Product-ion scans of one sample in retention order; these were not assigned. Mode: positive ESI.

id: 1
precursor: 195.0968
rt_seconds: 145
mass: [113.9476, 131.9528, 152.9843, 153.9437, 153.9606, 171.9559, 177.1370, 195.0973]
intensity: [84, 100, 62, 62, 40, 65, 18, 56]

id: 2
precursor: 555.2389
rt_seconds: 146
mass: [199.1095, 244.1324, 245.1129, 274.9402, 283.1441, 297.0997, 315.0104, 325.2014, 352.8909, 359.0724, 373.1156, 395.8954, 462.2004, 466.7781, 481.0719, 537.0694, 555.2461]
intensity: [17, 29, 100, 13, 14, 17, 20, 12, 9, 10, 11, 7, 8, 9, 10, 11, 17]

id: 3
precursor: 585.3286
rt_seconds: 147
mass: [171.0682, 225.0965, 229.1173, 247.1319, 344.1818, 345.1817, 360.8073, 397.9479, 441.0357, 454.2284, 465.5166, 469.2741, 472.9075, 486.2701, 488.9853, 493.9580, 569.2893, 585.3209]
intensity: [17, 9, 15, 9, 100, 10, 12, 3, 11, 10, 14, 13, 11, 13, 12, 11, 10, 28]

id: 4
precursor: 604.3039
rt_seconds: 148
mass: [169.1332, 233.1290, 252.0186, 259.0178, 261.1266, 262.1185, 268.0429, 326.1713, 327.1686, 361.1972, 399.9886, 463.0019, 489.2331, 500.7876, 504.2722, 528.8573, 531.1222, 601.5428]
intensity: [51, 83, 57, 36, 96, 33, 40, 100, 40, 61, 37, 37, 75, 24, 30, 37, 36, 44]

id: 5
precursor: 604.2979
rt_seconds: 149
mass: [137.1293, 169.1311, 197.1219, 233.0193, 245.1133, 261.1194, 262.1437, 286.1863, 322.8398, 326.1700, 351.2061, 359.1399, 401.8413, 441.2323, 442.2554, 481.8454, 489.2393, 490.2464, 561.5468, 581.6502, 599.2952, 604.2990]
intensity: [13, 14, 10, 9, 10, 46, 10, 12, 11, 22, 10, 10, 9, 13, 12, 10, 35, 11, 11, 11, 10, 100]

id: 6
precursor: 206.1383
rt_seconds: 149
mass: [102.0512, 128.0760, 167.0236, 172.1115, 188.1271, 206.1363]
intensity: [18, 13, 16, 12, 35, 100]

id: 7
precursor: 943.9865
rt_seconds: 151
mass: [220.1057, 237.1060, 345.7671, 366.3129, 546.3861, 575.8757, 583.1569, 589.7167, 658.9968, 680.2980, 702.4733, 715.8288, 718.8680, 722.0229, 739.1338, 757.5827, 789.9958, 867.6313, 897.9946, 922.0269, 932.4480, 943.9910]
intensity: [9, 8, 5, 14, 7, 7, 10, 6, 11, 15, 4, 4, 13, 10, 7, 8, 8, 12, 4, 8, 14, 100]

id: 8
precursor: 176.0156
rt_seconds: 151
mass: [76.0718, 93.0348, 106.9873, 116.9740, 133.9258, 149.1137, 158.0022, 159.0076]
intensity: [26, 25, 18, 33, 5, 44, 100, 60]

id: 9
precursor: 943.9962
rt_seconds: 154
mass: [366.1396, 445.7922, 500.9674, 508.8730, 509.0131, 551.3299, 620.6180, 634.8940, 645.3087, 648.1459, 721.8234, 729.0868, 730.9257, 753.3864, 755.1139, 758.1378, 802.9713, 817.2519, 829.8107, 841.0298, 857.0284, 943.9949]
intensity: [6, 11, 5, 10, 11, 16, 9, 5, 3, 7, 7, 9, 6, 3, 9, 4, 8, 8, 6, 9, 10, 100]

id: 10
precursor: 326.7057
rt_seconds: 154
mass: [134.0957, 141.0527, 147.0762, 183.9686, 185.1612, 234.9348, 244.1332, 245.1316, 267.1548, 312.3197, 312.6621, 319.0731]
intensity: [6, 33, 23, 21, 30, 28, 100, 24, 29, 5, 10, 14]

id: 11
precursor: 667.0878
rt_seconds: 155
mass: [289.9420, 291.9345, 295.1862, 310.9368, 325.9581, 396.9754, 409.2853, 415.9689, 475.9891, 476.9868, 478.9818, 503.1688, 540.0049, 541.0197, 553.2628, 594.6097, 600.7225, 608.8815, 618.2067, 622.0273, 623.0375, 623.1735]
intensity: [7, 3, 4, 4, 7, 6, 5, 3, 5, 4, 7, 4, 16, 3, 6, 7, 4, 5, 2, 100, 13, 3]

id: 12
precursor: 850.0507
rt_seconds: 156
mass: [226.1151, 228.1307, 229.9262, 256.9593, 306.0488, 321.9444, 337.9544, 370.0096, 429.9820, 440.0165, 460.9742, 595.0026, 600.8124, 675.9685, 675.9943, 692.1675, 807.9220, 808.0060, 809.0043, 812.5747, 813.0977, 850.0414]
intensity: [7, 14, 12, 7, 8, 7, 9, 8, 12, 8, 11, 7, 7, 12, 9, 8, 8, 100, 12, 8, 9, 40]

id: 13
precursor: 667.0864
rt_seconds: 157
mass: [162.9191, 181.0879, 230.0513, 271.9319, 327.9664, 332.9383, 332.9613, 345.0985, 387.4212, 393.9715, 395.4364, 415.9719, 476.0025, 477.9829, 478.9913, 505.2588, 523.8947, 540.0211, 583.5311, 622.0247, 623.0258, 664.3104]
intensity: [7, 12, 8, 8, 9, 11, 8, 8, 11, 10, 7, 8, 8, 10, 8, 9, 11, 10, 10, 100, 35, 8]

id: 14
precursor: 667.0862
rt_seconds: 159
mass: [191.0828, 228.1197, 229.9250, 247.9227, 268.9859, 289.9450, 320.6673, 326.1295, 394.9589, 414.1083, 418.9973, 456.9801, 476.9289, 477.9857, 540.0026, 558.0129, 601.9997, 619.0685, 622.0278, 623.0222, 624.0273, 651.2571]
intensity: [8, 16, 23, 10, 7, 7, 5, 6, 12, 6, 11, 5, 6, 7, 30, 7, 6, 10, 100, 20, 7, 8]

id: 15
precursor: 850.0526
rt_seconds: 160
mass: [186.1129, 191.0231, 228.1379, 319.9394, 414.7453, 416.0775, 452.9381, 562.9092, 563.9641, 564.9249, 568.5235, 573.8884, 574.0178, 581.9580, 583.9879, 675.9866, 676.9459, 678.9406, 770.3167, 807.9989, 808.9961, 850.0464]
intensity: [12, 10, 15, 15, 13, 8, 8, 12, 18, 9, 10, 8, 8, 9, 9, 10, 8, 8, 8, 100, 21, 54]

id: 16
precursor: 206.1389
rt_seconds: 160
mass: [144.0025, 164.0075, 170.1237, 183.9920, 184.0759, 188.1206, 189.0444, 206.1394]
intensity: [10, 9, 10, 7, 8, 2, 12, 100]

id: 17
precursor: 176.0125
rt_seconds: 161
mass: [106.9909, 116.9771, 125.0190, 141.9365, 149.9425, 158.0052, 159.0149, 176.0120]
intensity: [44, 44, 27, 39, 39, 100, 20, 38]

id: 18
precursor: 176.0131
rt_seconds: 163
mass: [121.0267, 125.0029, 128.9477, 130.9854, 133.9311, 154.0867, 158.0043]
intensity: [33, 35, 15, 5, 51, 13, 100]

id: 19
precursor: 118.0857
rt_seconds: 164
mass: [105.5195, 118.0846]
intensity: [18, 100]

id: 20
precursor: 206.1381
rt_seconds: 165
mass: [76.0733, 102.0538, 103.0589, 123.0914, 170.1187, 181.9542, 188.1291, 190.0244, 206.1354]
intensity: [8, 14, 14, 14, 11, 11, 7, 14, 100]

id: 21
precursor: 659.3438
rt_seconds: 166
mass: [172.9380, 217.1095, 217.1332, 218.1288, 245.1109, 246.1179, 273.1603, 300.7755, 344.2026, 360.1247, 379.0036, 393.1942, 415.2424, 459.2346, 459.8314, 489.2284, 490.2331, 545.9287, 567.7047, 601.8474, 656.6326, 659.3391]
intensity: [12, 17, 36, 9, 87, 9, 14, 16, 12, 8, 9, 11, 14, 10, 8, 28, 19, 9, 11, 9, 14, 100]

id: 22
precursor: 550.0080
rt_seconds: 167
mass: [95.0094, 115.9589, 133.0828, 230.9151, 250.9088, 254.8236, 267.1930, 284.0253, 308.0573, 328.0483, 358.0763, 358.7560, 363.8990, 414.9488, 438.0683, 441.0091, 463.9906, 503.2978, 510.0005, 526.9893, 530.5037, 548.3495]
intensity: [36, 84, 29, 36, 31, 22, 19, 31, 35, 31, 29, 30, 23, 18, 20, 29, 18, 19, 23, 100, 45, 23]

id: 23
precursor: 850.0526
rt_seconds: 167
mass: [112.0754, 253.1321, 255.1954, 396.9391, 477.9475, 485.9213, 530.9099, 583.9732, 586.8845, 662.7144, 662.8004, 665.5707, 675.9948, 686.1727, 700.8174, 703.6334, 808.0030, 809.0076, 813.2172, 814.9970, 847.3866, 850.0472]
intensity: [11, 9, 15, 9, 9, 8, 9, 8, 12, 11, 8, 9, 13, 16, 12, 10, 100, 19, 11, 9, 8, 24]

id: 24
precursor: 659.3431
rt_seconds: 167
mass: [217.1334, 218.1397, 222.9636, 227.0980, 245.1122, 246.1169, 259.2343, 268.1608, 297.9459, 317.9849, 366.0404, 392.1859, 395.1186, 400.8131, 426.1708, 465.0608, 471.9955, 489.1906, 489.2325, 490.2401, 642.9712, 659.3436]
intensity: [18, 10, 23, 12, 70, 19, 11, 10, 7, 7, 10, 11, 8, 11, 8, 11, 8, 17, 60, 23, 9, 100]

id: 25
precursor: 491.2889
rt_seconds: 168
mass: [136.0754, 211.1417, 229.1550, 230.1591, 235.1452, 244.1235, 289.8966, 348.7786, 362.1332, 365.0874, 413.8041, 434.2458, 457.7066, 488.2665, 491.2936]
intensity: [21, 11, 100, 48, 16, 7, 7, 2, 14, 10, 9, 17, 12, 7, 14]

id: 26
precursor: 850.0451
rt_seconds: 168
mass: [222.1614, 227.9304, 245.9323, 325.1555, 339.9437, 388.9488, 397.0425, 407.9038, 439.9886, 451.9812, 548.8336, 555.8079, 563.9669, 607.4382, 648.9180, 714.5606, 807.9994, 809.0134, 814.3793, 816.0266, 846.4266, 850.0538]
intensity: [15, 17, 13, 19, 14, 16, 12, 17, 12, 15, 19, 15, 14, 15, 12, 13, 100, 26, 13, 15, 19, 23]

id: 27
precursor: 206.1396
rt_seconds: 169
mass: [95.0497, 102.0542, 130.0854, 143.9971, 170.1165, 177.0043, 183.9264, 188.1416]
intensity: [47, 47, 75, 39, 58, 48, 37, 100]

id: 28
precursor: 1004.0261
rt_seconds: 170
mass: [385.8939, 448.8669, 512.4678, 527.9587, 541.2129, 559.8708, 628.8895, 637.1841, 641.1274, 642.6844, 678.9484, 685.3427, 709.7582, 782.6658, 802.0289, 868.3601, 943.9952, 944.9718, 945.0347, 945.9120, 966.7684, 985.9913]
intensity: [17, 20, 19, 14, 12, 11, 12, 11, 9, 24, 13, 15, 12, 11, 18, 23, 100, 28, 13, 13, 12, 5]

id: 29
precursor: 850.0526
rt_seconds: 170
mass: [239.1178, 288.9640, 292.1252, 328.9624, 355.0111, 359.9425, 439.2123, 449.1999, 455.0768, 463.2979, 472.9409, 549.8047, 563.9637, 565.2437, 622.1545, 655.9643, 675.9957, 808.0124, 808.9758, 809.0153, 829.9049, 850.0441]
intensity: [8, 9, 12, 13, 13, 11, 10, 12, 16, 14, 15, 13, 15, 11, 9, 9, 19, 100, 10, 10, 11, 38]

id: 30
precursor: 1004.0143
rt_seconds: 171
mass: [360.3606, 397.4801, 398.8038, 412.7318, 454.2461, 603.7687, 641.9316, 665.0266, 726.8735, 788.2857, 807.8391, 888.7578, 929.1495, 933.8990, 943.8700, 943.9947, 945.0173, 946.0137, 948.3925, 960.2960, 966.0151, 1001.2808]
intensity: [32, 7, 19, 17, 20, 12, 13, 15, 13, 7, 9, 6, 17, 16, 17, 100, 26, 12, 10, 12, 19, 13]

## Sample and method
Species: Homo sapiens
Instrument: maXis
Extract: methanol-water (4:1)
Clinical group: severe dental caries
Method: C18 reverse phase, ESI positive, maXis
Material: saliva
Dentition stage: Mixed
Study: Children Saliva
MassIVE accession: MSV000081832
